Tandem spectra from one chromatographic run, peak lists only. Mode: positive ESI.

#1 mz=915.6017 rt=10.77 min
DOMINANT (over 70%) | 494.5664
MAJOR (30 to 70%) | 510.5624, 495.5657
MINOR (10 to 30%) | 915.6044, 711.8420, 538.6107, 511.5760, 499.3084, 496.5857, 494.7131, 482.5291, 438.3620, 406.4051, 405.2999, 339.2972, 313.2696, 283.2632, 125.0987

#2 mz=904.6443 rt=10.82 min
DOMINANT (over 70%) | 510.5592, 494.5677
MAJOR (30 to 70%) | 837.6610, 836.6528, 495.5701
MINOR (10 to 30%) | 858.6426, 738.5146, 630.5155, 539.5851, 512.5692, 511.5683, 496.5777, 482.5302, 375.9778, 313.3523, 292.2241, 260.1676, 132.9897

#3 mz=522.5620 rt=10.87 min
DOMINANT (over 70%) | 522.5618
MINOR (10 to 30%) | 482.5341
TRACE (up to 10%) | 520.5739, 507.1204, 506.5494, 461.9646, 368.3770, 335.6565, 296.3204, 295.1240, 284.2977, 270.2845, 268.2971, 241.1082, 231.0908, 189.1425, 177.1572, 175.0075

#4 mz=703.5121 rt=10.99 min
DOMINANT (over 70%) | 703.5125
MINOR (10 to 30%) | 494.5606
TRACE (up to 10%) | 701.6384, 607.4561, 591.3839, 538.5927, 510.5609, 495.5666, 461.3458, 307.7268, 306.1667, 271.1253, 226.9549, 216.9305, 208.1056, 197.0419, 184.0740, 175.1486

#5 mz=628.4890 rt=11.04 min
DOMINANT (over 70%) | 560.5010
MAJOR (30 to 70%) | 561.5088
MINOR (10 to 30%) | 562.5054
TRACE (up to 10%) | 625.5167, 561.5794, 560.6142, 559.3113, 543.4747, 528.5279, 370.3598, 336.3087, 329.2885, 313.2816, 276.1525, 271.2396, 271.1119, 166.0992, 95.0608

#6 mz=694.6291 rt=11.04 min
DOMINANT (over 70%) | 560.5004
MAJOR (30 to 70%) | 694.6281, 561.5023, 253.0711
MINOR (10 to 30%) | 538.5926, 511.5763, 235.0603
TRACE (up to 10%) | 692.6686, 691.0479, 561.0520, 483.5277, 482.5314, 455.7991, 309.1364, 260.1656, 209.0853, 184.0701, 105.0711

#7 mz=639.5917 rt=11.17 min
DOMINANT (over 70%) | 639.5880
MINOR (10 to 30%) | 361.2599, 360.3173, 338.3235, 337.3265, 303.2771
TRACE (up to 10%) | 637.7833, 515.5444, 393.2968, 362.1711, 359.3093, 324.3784, 303.3285, 302.1836, 251.1680, 179.2112, 166.1266, 124.1366

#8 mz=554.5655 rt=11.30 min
DOMINANT (over 70%) | 554.5668
MAJOR (30 to 70%) | 264.2708
MINOR (10 to 30%) | 552.6130, 551.6238, 551.4875, 537.5741, 535.6096, 534.5565, 511.5613, 510.5598, 494.5611, 492.5537, 415.3736, 288.1963, 282.2794, 226.2555, 216.9247, 95.0917

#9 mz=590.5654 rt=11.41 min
DOMINANT (over 70%) | 590.5643
MINOR (10 to 30%) | 588.5330, 530.5999, 475.4684, 381.2413, 324.3690, 319.2130, 315.1878, 308.1590, 289.1479, 268.9984, 264.9161, 256.7526, 243.9344, 205.0741, 166.1017, 134.0898, 133.0836

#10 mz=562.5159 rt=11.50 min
DOMINANT (over 70%) | 562.5176
TRACE (up to 10%) | 560.5247, 522.5562, 520.5867, 436.4122, 429.6987, 429.2909, 363.2522, 302.9887, 291.1151, 283.3167, 273.1416, 267.2636, 162.0481, 155.1026, 150.0255, 149.1382, 137.0965

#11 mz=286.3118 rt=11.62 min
DOMINANT (over 70%) | 175.0627
MAJOR (30 to 70%) | 188.0709, 186.0547
MINOR (10 to 30%) | 229.1075, 216.1013, 200.0673, 189.0749, 174.0574, 164.0896, 162.0564, 161.0988, 147.0734
TRACE (up to 10%) | 268.1653, 207.1722, 203.0898, 173.1146, 163.1082, 118.0621

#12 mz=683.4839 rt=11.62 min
DOMINANT (over 70%) | 616.5023, 615.5029
MAJOR (30 to 70%) | 429.0878, 359.0289, 355.0671
MINOR (10 to 30%) | 510.5662, 418.9954, 373.0993, 361.0345, 360.0285, 341.0231, 300.0634, 299.0634, 285.0143, 245.1288, 239.0934, 225.0440, 222.0927

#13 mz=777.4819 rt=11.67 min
DOMINANT (over 70%) | 641.5068, 260.1648
MAJOR (30 to 70%) | 642.5056, 510.5563
MINOR (10 to 30%) | 643.5073, 599.5179, 523.5633, 522.5677, 511.5549, 461.2110, 425.2584, 327.2271, 319.3040, 309.1914, 265.2742, 264.2715, 240.7986, 111.1211

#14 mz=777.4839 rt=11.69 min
DOMINANT (over 70%) | 641.5117, 260.1631
MAJOR (30 to 70%) | 522.5550, 511.5529
MINOR (10 to 30%) | 643.5184, 642.5140, 538.5855, 510.5589, 508.5766, 441.0276, 380.0879, 273.1536, 264.2679, 260.2190, 184.1559, 184.0669, 146.9898, 139.1141

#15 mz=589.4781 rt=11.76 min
DOMINANT (over 70%) | 589.4812
MAJOR (30 to 70%) | 587.6167, 423.9771, 261.0826, 176.1554
MINOR (10 to 30%) | 587.5254, 544.8967, 483.3622, 425.3698, 417.3685, 369.3572, 361.3256, 332.2629, 305.2480, 265.2099, 249.2275, 173.8572, 120.9886

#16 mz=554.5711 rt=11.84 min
DOMINANT (over 70%) | 554.5635
MAJOR (30 to 70%) | 552.6122, 264.2664
MINOR (10 to 30%) | 537.6797, 535.5610, 518.5748, 510.5632, 493.5564, 492.5556, 464.5092, 296.3342, 285.3034, 283.3170, 282.3119, 282.2820, 268.3065, 254.2853, 222.2274

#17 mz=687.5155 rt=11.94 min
DOMINANT (over 70%) | 619.5270
MAJOR (30 to 70%) | 620.5333
MINOR (10 to 30%) | 685.4288, 684.6100, 683.3662, 643.3259, 622.5334, 539.5976, 538.5777, 523.6124, 415.2722, 363.2064, 275.1192, 264.2756, 155.0703, 132.9848, 131.0481, 121.0456

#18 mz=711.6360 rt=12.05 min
DOMINANT (over 70%) | 260.1635
MINOR (10 to 30%) | 711.6307, 709.6509, 452.4740, 261.1663, 226.9534
TRACE (up to 10%) | 553.4520, 523.6057, 475.4745, 453.4800, 374.2352, 338.2087, 260.1096, 258.1420, 239.1202, 207.1390, 183.9777, 175.0618

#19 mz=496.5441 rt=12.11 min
DOMINANT (over 70%) | 496.5441, 494.5643
MINOR (10 to 30%) | 268.2993
TRACE (up to 10%) | 494.6593, 493.5767, 479.5398, 478.7806, 478.5283, 283.3124, 282.3142, 272.2939, 269.3081, 258.2838, 254.2894, 242.2840, 240.2650, 158.9642, 124.0868

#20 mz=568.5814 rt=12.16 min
DOMINANT (over 70%) | 264.2687
MAJOR (30 to 70%) | 568.5817, 265.2723
MINOR (10 to 30%) | 282.2841, 252.2692
TRACE (up to 10%) | 566.6158, 566.5313, 507.5597, 506.5590, 470.0488, 454.4930, 292.2959, 284.2949, 283.2858, 266.2718, 253.2749, 236.2343, 205.0399

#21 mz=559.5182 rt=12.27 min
DOMINANT (over 70%) | 559.5192
MINOR (10 to 30%) | 557.5844, 556.5794
TRACE (up to 10%) | 557.4933, 557.3298, 539.3173, 511.4408, 400.9024, 381.1952, 323.2213, 283.1665, 277.1811, 276.1528, 263.1593, 213.1133, 187.9036, 165.1222, 103.0093

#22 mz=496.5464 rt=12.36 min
DOMINANT (over 70%) | 496.5459
MAJOR (30 to 70%) | 494.5654
MINOR (10 to 30%) | 478.5322, 268.3016, 254.2832
TRACE (up to 10%) | 489.9022, 479.5294, 464.5239, 453.3491, 438.1713, 328.3448, 282.3123, 269.3000, 258.2810, 255.2901, 244.2624, 240.2681, 169.0663

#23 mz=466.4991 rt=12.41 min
DOMINANT (over 70%) | 466.5032
MINOR (10 to 30%) | 432.1508, 399.2975, 374.2843, 334.1804, 330.2422, 298.3227, 289.1791, 270.2851, 256.2634, 245.0664, 243.2494, 237.1039, 176.0692, 166.1072, 133.0930, 124.0863, 120.9848

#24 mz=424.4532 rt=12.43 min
DOMINANT (over 70%) | 424.4562
MAJOR (30 to 70%) | 172.1733
MINOR (10 to 30%) | 376.2837, 365.2380, 363.1858, 353.1606, 260.1635, 223.0379, 211.0934, 201.1995, 200.2024, 195.1038, 182.1910, 173.1725, 164.1510, 154.1542, 116.0815, 98.0967

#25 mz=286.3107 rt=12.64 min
DOMINANT (over 70%) | 175.0620
MAJOR (30 to 70%) | 188.0713, 186.0544, 146.0600
MINOR (10 to 30%) | 201.0661, 198.0867, 187.0653, 176.0679, 174.0570, 147.0676, 138.1038, 120.8425
TRACE (up to 10%) | 227.0626, 226.1380, 200.0689, 198.1287, 162.0552, 124.0892

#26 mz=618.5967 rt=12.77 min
DOMINANT (over 70%) | 618.5944
MAJOR (30 to 70%) | 616.5384, 577.4040, 508.5274, 415.3137, 336.2544, 331.1527, 307.1517, 300.9994, 273.1123, 264.9455, 192.1287, 158.9636, 154.8009, 123.0927, 116.0725, 110.0744, 107.0836

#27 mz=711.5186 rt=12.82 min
DOMINANT (over 70%) | 643.5288
MAJOR (30 to 70%) | 644.5357
MINOR (10 to 30%) | 709.6512, 708.6304, 648.8196, 646.5517, 643.8925, 540.6061, 508.5276, 399.2485, 374.0148, 353.0884, 347.1746, 325.2113, 318.9969, 207.1257, 201.1098, 109.1006

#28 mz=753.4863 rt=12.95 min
DOMINANT (over 70%) | 617.5100
MAJOR (30 to 70%) | 618.5150
MINOR (10 to 30%) | 750.7831, 619.5203, 551.4881, 530.2382, 389.3019, 336.2576, 311.2759, 249.1826, 249.1465, 247.1769, 246.1477, 162.9986, 161.1056, 158.9612, 132.1071, 121.1026

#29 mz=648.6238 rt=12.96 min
DOMINANT (over 70%) | 264.2689
MAJOR (30 to 70%) | 283.2799
MINOR (10 to 30%) | 648.6172, 646.6388, 646.6016, 630.6322, 531.6077, 359.9600, 351.0329, 282.3105, 268.2719, 265.2725, 254.2774, 193.1962, 175.1337, 149.1163, 143.0795, 139.0853

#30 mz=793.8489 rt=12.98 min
DOMINANT (over 70%) | 508.5457, 288.1973, 286.1811
MINOR (10 to 30%) | 790.5340, 591.5042, 539.6089, 509.5462, 289.2038, 287.1818, 226.9541, 178.0423, 164.0080, 158.9660, 71.8794
TRACE (up to 10%) | 496.5422, 398.2645, 218.9205, 97.8860

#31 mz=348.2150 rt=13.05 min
DOMINANT (over 70%) | 230.1409
MAJOR (30 to 70%) | 148.0850
MINOR (10 to 30%) | 269.1358, 268.1584, 231.1427, 206.1405
TRACE (up to 10%) | 320.1447, 315.2095, 308.1630, 288.1859, 248.1536, 246.1191, 231.1183, 226.0964, 213.7930, 207.1176, 189.1100, 157.1420

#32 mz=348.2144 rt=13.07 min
DOMINANT (over 70%) | 230.1405
MAJOR (30 to 70%) | 148.0874
MINOR (10 to 30%) | 231.1433, 206.1382
TRACE (up to 10%) | 348.2185, 308.1100, 288.1971, 251.1239, 249.1355, 248.1500, 198.1117, 166.0990, 165.1117, 163.0950, 149.0701, 124.0869, 121.1617, 111.0901

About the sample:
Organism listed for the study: Pseudomonas aeruginosa group
MS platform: maXis
Sample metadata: health: cystic fibrosis; setting: pH 6; material: sputum culture in artificial CF medium
Project: WinCF pH Experiments
Accession: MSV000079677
